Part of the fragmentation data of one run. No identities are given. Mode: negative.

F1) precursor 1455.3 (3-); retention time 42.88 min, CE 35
peak;mass/charge;norm. int. %
1;1401.8;25
2;1404.5;22
3;1405.5;22
4;1406.5;24
5;1412.1;20
6;1413.4;27
7;1416.0;44
8;1416.8;94
9;1417.6;24
10;1418.6;36
11;1419.5;30
12;1420.4;20
13;1422.1;57
14;1423.1;76
15;1426.1;26
16;1426.7;49
17;1427.6;93
18;1428.5;55
19;1429.5;42
20;1432.5;45
21;1433.5;77
22;1434.5;100

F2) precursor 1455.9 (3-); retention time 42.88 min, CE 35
peak;mass/charge;norm. int. %
1;1407.2;24
2;1408.3;29
3;1411.7;24
4;1412.7;36
5;1415.4;23
6;1416.5;68
7;1417.3;29
8;1419.0;50
9;1421.6;39
10;1422.5;81
11;1423.4;57
12;1424.3;24
13;1426.9;70
14;1427.7;83
15;1428.5;85
16;1429.3;32
17;1431.4;30
18;1432.2;33
19;1433.0;46
20;1433.8;100
21;1434.6;79
22;1437.6;34

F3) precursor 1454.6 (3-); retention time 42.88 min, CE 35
peak;mass/charge;norm. int. %
1;1398.6;21
2;1401.5;27
3;1405.3;28
4;1408.0;21
5;1411.2;32
6;1412.1;28
7;1412.7;34
8;1413.3;32
9;1415.7;36
10;1416.5;66
11;1417.7;28
12;1418.9;37
13;1421.9;63
14;1422.8;92
15;1426.3;64
16;1427.4;99
17;1428.2;66
18;1429.2;56
19;1432.3;53
20;1433.3;100
21;1434.1;85
22;1434.9;31

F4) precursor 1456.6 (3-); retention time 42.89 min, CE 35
peak;mass/charge;norm. int. %
1;1407.8;22
2;1411.4;23
3;1412.4;34
4;1413.5;28
5;1416.5;52
6;1417.6;43
7;1418.7;27
8;1419.8;24
9;1421.1;35
10;1422.6;84
11;1423.5;34
12;1426.0;27
13;1426.6;26
14;1427.2;56
15;1428.0;100
16;1429.2;52
17;1432.0;47
18;1432.9;53
19;1433.8;81
20;1434.8;92
21;1437.4;27
22;1438.2;40

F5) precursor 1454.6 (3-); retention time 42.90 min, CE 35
peak;mass/charge;norm. int. %
1;1404.6;26
2;1405.6;24
3;1407.2;22
4;1411.2;43
5;1412.4;57
6;1413.3;34
7;1415.9;67
8;1416.7;56
9;1417.5;41
10;1418.4;22
11;1419.2;47
12;1422.3;100
13;1423.2;58
14;1424.1;22
15;1426.9;95
16;1427.7;88
17;1428.7;78
18;1431.8;23
19;1432.5;42
20;1433.3;84
21;1434.0;75
22;1434.8;77

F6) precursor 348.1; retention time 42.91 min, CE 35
peak;mass/charge;norm. int. %
1;207.0;100
2;208.0;5
3;278.9;5
4;281.0;2
5;290.9;34
6;303.0;1
7;304.0;97
8;305.0;9

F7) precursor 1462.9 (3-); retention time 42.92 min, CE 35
peak;mass/charge;norm. int. %
1;1397.8;22
2;1409.1;29
3;1412.5;26
4;1415.5;37
5;1419.1;34
6;1420.0;34
7;1423.4;40
8;1424.2;43
9;1425.8;56
10;1426.7;69
11;1427.6;35
12;1429.5;100
13;1430.4;75
14;1433.5;55
15;1434.5;29
16;1435.4;43
17;1436.3;55
18;1436.9;55
19;1439.6;42
20;1440.6;84
21;1441.3;89
22;1442.0;40

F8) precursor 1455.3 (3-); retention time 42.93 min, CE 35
peak;mass/charge;norm. int. %
1;1401.4;19
2;1406.2;23
3;1411.8;26
4;1413.4;22
5;1415.7;26
6;1416.6;81
7;1417.6;21
8;1418.6;40
9;1419.3;39
10;1420.5;26
11;1421.7;35
12;1422.7;62
13;1423.5;34
14;1426.3;49
15;1427.1;77
16;1428.0;66
17;1428.9;62
18;1432.5;54
19;1433.4;43
20;1434.2;100
21;1435.0;34
22;1437.9;22

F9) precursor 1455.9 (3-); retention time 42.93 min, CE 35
peak;mass/charge;norm. int. %
1;1402.4;28
2;1405.1;23
3;1407.4;18
4;1411.0;33
5;1413.3;50
6;1415.3;16
7;1416.4;65
8;1417.4;46
9;1418.2;33
10;1419.3;37
11;1421.5;25
12;1422.6;77
13;1423.4;47
14;1426.5;58
15;1427.5;91
16;1428.3;69
17;1429.5;48
18;1432.0;26
19;1433.0;65
20;1434.1;100
21;1435.0;24
22;1437.5;41

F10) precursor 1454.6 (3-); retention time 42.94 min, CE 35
peak;mass/charge;norm. int. %
1;1395.8;17
2;1401.4;20
3;1404.9;26
4;1410.8;26
5;1412.0;28
6;1413.0;39
7;1415.4;28
8;1416.5;100
9;1417.8;25
10;1419.1;37
11;1420.5;21
12;1421.6;39
13;1422.4;46
14;1423.1;42
15;1425.9;31
16;1426.8;60
17;1427.8;76
18;1428.8;38
19;1432.1;46
20;1433.0;63
21;1433.8;78
22;1434.5;78

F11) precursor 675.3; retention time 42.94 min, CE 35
peak;mass/charge;norm. int. %
1;262.9;17
2;389.1;8
3;410.9;14
4;494.8;11
5;511.6;5
6;513.0;16
7;545.2;7
8;573.2;100
9;574.2;48
10;599.3;7
11;605.2;6
12;606.1;7
13;606.8;14
14;607.6;11
15;614.8;6
16;615.4;9
17;627.8;39
18;629.0;18
19;655.3;16
20;657.2;19
21;658.5;9
22;660.1;9

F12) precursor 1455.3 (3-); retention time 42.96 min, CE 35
peak;mass/charge;norm. int. %
1;1096.2;19
2;1401.5;24
3;1406.8;15
4;1410.4;20
5;1412.3;30
6;1415.9;51
7;1416.9;43
8;1418.0;27
9;1419.0;28
10;1419.9;23
11;1420.8;18
12;1421.9;42
13;1422.8;43
14;1423.4;31
15;1426.3;23
16;1427.0;47
17;1427.8;50
18;1428.7;46
19;1429.5;19
20;1432.3;33
21;1433.4;44
22;1434.5;100

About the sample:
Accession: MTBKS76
